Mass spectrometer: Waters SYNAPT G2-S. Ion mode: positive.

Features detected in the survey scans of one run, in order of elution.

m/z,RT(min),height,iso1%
551.320,22.70,2.7e2,29
686.436,22.70,2.4e2,-
495.256,22.71,3.5e2,-
283.261,22.71,2.5e2,-
607.389,22.71,2.5e2,-
680.472,22.72,2.3e2,-
557.441,22.72,4.2e2,-
551.324,22.72,2.2e2,-
597.319,22.73,3.3e2,-
457.280,22.73,2.7e2,-
369.291,22.73,2.5e2,-
646.327,22.73,2.4e2,-
527.389,22.73,2.2e2,-
604.319,22.73,2.6e2,-
194.116,22.73,2.4e2,-
545.235,22.76,4.5e2,33
493.344,22.76,3.8e2,-
665.458,22.76,3.7e2,-
551.285,22.76,3.3e2,-
332.287,22.76,2.8e2,-
419.278,22.76,2.5e2,-
124.086,22.77,4.8e2,-
469.385,22.77,3.7e2,-
451.360,22.77,3.7e2,-
269.097,22.77,4.3e2,-
332.328,22.77,3.9e2,-
550.618,22.77,3.6e2,-
625.356,22.77,2.4e2,-
355.282,22.77,3.3e2,-
408.340,22.77,2.3e2,-
603.323,22.78,3.5e2,-
330.273,22.78,2.9e2,-
516.423,22.78,2.9e2,36
364.307,22.78,2.6e2,-
341.263,22.79,5.1e2,-
327.251,22.79,4.4e2,-
451.357,22.79,4.3e2,-
385.289,22.79,3.3e2,-
171.147,22.79,3.1e2,-
89.059,22.79,2.9e2,-
312.314,22.79,2.5e2,-
621.326,22.79,2.4e2,-
255.215,22.79,2.3e2,-
133.063,22.79,3.1e2,-
357.238,22.79,2.5e2,-
143.958,22.79,2.3e2,-
603.313,22.80,2.8e2,-
195.121,22.80,2.8e2,-
133.929,22.80,2.6e2,-
133.085,22.81,2.2e2,-
198.937,22.81,3.5e2,-
100.956,22.82,3.4e2,-
334.843,22.83,2.6e2,-
186.920,22.83,3.7e2,-
158.927,22.83,3.2e2,-
561.200,22.83,2.8e2,-
97.991,22.83,2.2e2,-
232.888,22.84,3.3e2,-
130.933,22.84,2.2e2,-
194.858,22.84,3.5e2,-
513.383,22.84,2.6e2,-
206.884,22.84,3.7e2,-
550.627,22.84,3.0e2,-
170.927,22.85,2.5e2,-
88.952,22.85,2.2e2,-
407.336,22.86,3.5e2,-
468.381,22.86,3.2e2,-
74.931,22.86,3.1e2,-
141.982,22.86,2.3e2,-
269.099,22.87,2.7e2,-
341.091,22.87,3.2e2,-
595.310,22.87,2.7e2,-
561.205,22.87,2.3e2,-
206.882,22.89,2.7e2,-
98.961,22.89,4.6e2,-
327.251,22.90,2.9e2,-
279.090,22.91,3.9e2,-
363.310,22.91,4.1e2,-
136.060,22.91,3.0e2,-
297.239,22.91,3.0e2,-
551.282,22.92,4.2e2,48
524.258,22.92,3.4e2,-
663.442,22.93,3.4e2,56
74.931,22.93,2.3e2,-
541.261,22.93,2.7e2,-
663.450,22.94,3.2e2,-
645.326,22.94,2.4e2,60
139.987,22.95,3.4e2,-
595.311,22.95,2.9e2,-
552.290,22.95,3.3e2,-
411.016,22.95,2.2e2,-
139.987,22.96,3.4e2,-
663.441,22.96,3.2e2,-
133.064,22.99,2.1e2,-
468.382,22.99,2.8e2,-
124.087,23.01,2.6e2,-
341.089,23.01,4.6e2,-
271.094,23.02,2.2e2,-
310.304,23.02,2.8e2,-
171.148,23.02,2.2e2,-
